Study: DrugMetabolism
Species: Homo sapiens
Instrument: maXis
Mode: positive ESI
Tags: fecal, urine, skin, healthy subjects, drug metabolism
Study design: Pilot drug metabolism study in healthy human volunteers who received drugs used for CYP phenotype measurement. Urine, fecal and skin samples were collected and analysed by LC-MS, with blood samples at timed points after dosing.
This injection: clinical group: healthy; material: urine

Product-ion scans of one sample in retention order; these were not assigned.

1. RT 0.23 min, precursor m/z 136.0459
136.0454 | 100; 76.0710 | 10; 102.9685 | 3.

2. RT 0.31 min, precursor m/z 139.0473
139.0491 | 100; 111.0051 | 11; 121.0362 | 11; 137.0427 | 6; 112.0323 | 4; 97.0381 | 3; 129.0147 | 3.

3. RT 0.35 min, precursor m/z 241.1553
241.1544 | 100; 196.0919 | 5; 222.0999 | 4; 178.0766 | 2; 165.0609 | 2; 145.0470 | 2; 90.0492 | 2; 217.0433 | 2; 186.0351 | 2; 192.0325 | 2; 179.0749 | 2; 196.0526 | 2; 125.0546 | 1; 129.1080 | 1; 184.0328 | 1; 223.0976 | 1; 181.0814 | 1; 224.0589 | 1; 212.9175 | 1; 181.9461 | 1; 180.9035 | 1; 177.1041 | 1; 178.0514 | 1; 197.0843 | 1; 231.9863 | 1; 168.0884 | 1; 172.9421 | 1; 152.9592 | 1.

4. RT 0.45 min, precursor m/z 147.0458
86.0545 | 100; 147.0459 | 81; 119.0141 | 48; 87.0398 | 37; 87.0671 | 9; 113.0340 | 9; 87.0208 | 9; 128.0686 | 7; 104.9472 | 6.

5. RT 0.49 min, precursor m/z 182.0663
159.9682 | 100; 155.0552 | 81; 141.9537 | 45; 165.0412 | 43; 168.0608 | 18; 128.0445 | 17; 91.9329 | 14; 140.0445 | 14; 113.9626 | 14; 150.0531 | 14; 148.0325 | 13; 157.0133 | 13; 96.0401 | 11; 157.9702 | 11; 175.9985 | 11; 166.0571 | 10.

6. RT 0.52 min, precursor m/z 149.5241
105.0314 | 100; 110.0084 | 26; 89.9356 | 23.

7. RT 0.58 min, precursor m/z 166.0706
166.0702 | 100; 143.9965 | 84; 84.9564 | 48; 80.9959 | 44; 124.0476 | 44; 149.0485 | 43; 152.0699 | 40; 121.0749 | 38; 136.9507 | 33; 141.8821 | 25.

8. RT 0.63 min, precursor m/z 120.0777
120.0770 | 100; 78.9801 | 11.

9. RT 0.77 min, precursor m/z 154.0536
112.0515 | 100; 132.0232 | 94; 138.0027 | 94; 132.0408 | 69.

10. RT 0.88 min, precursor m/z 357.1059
181.0707 | 100; 97.0257 | 16; 190.0607 | 13; 248.0888 | 10; 293.0956 | 9; 223.0807 | 8; 308.8640 | 8; 296.9053 | 7; 182.0697 | 7; 193.0698 | 7; 163.0703 | 7; 184.0740 | 7; 276.0745 | 7; 355.1653 | 7; 202.0623 | 6; 208.8594 | 6; 355.2895 | 6; 247.0820 | 5; 314.9152 | 5.

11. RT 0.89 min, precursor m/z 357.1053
181.0725 | 100; 357.1088 | 23; 339.0988 | 19; 163.0711 | 14; 248.0896 | 12; 350.1743 | 9; 355.2791 | 6; 345.2190 | 6; 276.8731 | 6; 199.0320 | 5; 141.0136 | 5; 182.0688 | 4; 218.0779 | 4; 183.0625 | 4; 247.0808 | 4; 321.8876 | 4; 242.0925 | 4.

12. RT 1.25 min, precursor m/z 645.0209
505.6505 | 100; 362.8493 | 90; 486.9843 | 90; 448.8840 | 87; 462.8490 | 77; 597.3425 | 77; 256.8799 | 65; 336.9888 | 58; 582.9086 | 58; 462.9655 | 55; 618.7313 | 55.
